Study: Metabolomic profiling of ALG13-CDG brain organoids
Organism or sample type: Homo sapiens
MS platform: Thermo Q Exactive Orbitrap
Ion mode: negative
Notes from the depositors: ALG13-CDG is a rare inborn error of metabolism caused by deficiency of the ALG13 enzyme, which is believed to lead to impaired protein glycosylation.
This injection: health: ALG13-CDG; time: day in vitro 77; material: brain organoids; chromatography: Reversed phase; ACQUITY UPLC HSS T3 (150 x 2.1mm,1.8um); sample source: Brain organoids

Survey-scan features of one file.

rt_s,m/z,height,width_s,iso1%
518,141.017,1.2e7,6,-
518,174.947,5.3e6,5,-
518,314.905,5.0e6,5,-
518,311.885,2.9e6,5,-
518,320.062,1.2e6,13,-
518,349.840,1.1e6,5,-
518,312.882,6.4e5,5,-
518,532.842,5.9e5,5,-
519,360.142,9.8e5,5,-
519,348.842,8.4e5,4,-
519,254.913,7.6e5,5,-
519,250.866,7.1e5,5,-
519,545.795,6.3e5,4,-
519,446.820,5.4e5,5,-
519,630.818,5.4e5,5,-
519,211.001,1.2e7,3,6
519,201.017,1.9e6,5,-
519,184.986,1.2e6,5,-
519,608.837,1.1e6,5,-
519,154.975,8.5e5,14,-
519,172.986,8.4e5,5,-
519,706.812,6.4e5,5,-
519,178.940,5.4e5,5,-
520,390.900,4.7e6,8,-
520,412.882,3.5e6,5,-
520,156.991,2.5e6,7,-
520,158.925,2.0e6,4,-
520,510.860,1.9e6,5,-
520,308.978,9.1e5,7,-
520,447.818,8.0e5,5,-
520,294.927,6.7e5,4,-
521,152.996,3.6e6,4,-
521,488.877,1.6e6,8,-
521,388.064,9.6e5,5,-
521,586.855,7.7e5,7,-
521,250.973,5.5e5,5,-
521,132.946,1.2e7,2,-
521,196.895,6.0e6,5,-
521,134.895,4.9e6,2,-
522,136.892,4.4e6,2,-
522,194.095,1.4e6,4,8
522,130.957,1.2e6,3,-
522,287.840,5.2e5,9,-
522,298.142,2.0e6,21,14
522,189.864,9.0e5,6,-
523,72.943,1.4e7,3,-
523,70.946,9.9e6,2,-
523,135.895,6.7e6,2,10
523,210.931,1.7e6,4,-
523,197.895,9.2e5,6,-
523,272.155,8.5e5,20,-
523,211.929,8.0e5,4,-
523,127.874,7.9e5,2,-
523,212.927,5.6e5,3,-
523,274.152,5.6e5,20,-
523,78.959,1.3e7,3,-
523,399.948,1.7e6,6,24
523,133.014,1.3e6,12,-
523,191.020,8.3e5,12,-
523,227.838,5.9e5,7,-
523,187.885,5.5e5,3,-
524,135.895,1.1e7,5,6
524,132.900,4.8e6,5,-
524,153.869,2.0e6,5,-
524,155.866,1.3e6,5,-
524,138.890,8.0e5,6,-
524,330.132,7.5e5,22,13
524,150.890,5.4e5,6,-
525,197.808,1.4e7,6,-
525,195.811,1.1e7,5,-
525,199.805,6.9e6,7,2
525,326.064,3.9e6,6,11
525,290.088,2.1e6,9,11
525,225.841,1.0e6,7,-
525,98.967,8.7e5,20,-
525,218.090,6.5e5,20,-
525,234.802,4.6e6,17,-
525,165.837,4.3e6,19,-
525,163.840,4.2e6,19,-
525,232.802,2.9e6,17,-
525,231.803,2.9e6,6,-
525,236.804,1.9e6,17,-
525,232.799,1.6e6,17,-
525,167.835,1.3e6,19,-
525,236.796,9.1e5,4,-
525,162.839,8.3e5,9,-
525,188.866,7.8e5,13,-
526,236.799,4.3e6,16,-
526,230.801,3.0e6,16,-
526,234.799,2.9e6,16,-
526,233.800,2.8e6,16,-
526,228.804,2.5e6,17,-
526,233.803,1.6e6,16,-
526,235.800,1.6e6,17,-
526,238.796,1.3e6,17,-
526,235.797,9.0e5,16,-
526,122.907,7.1e5,18,-
526,552.954,5.6e5,8,-
526,240.798,5.2e5,17,-
526,454.976,2.3e6,10,9
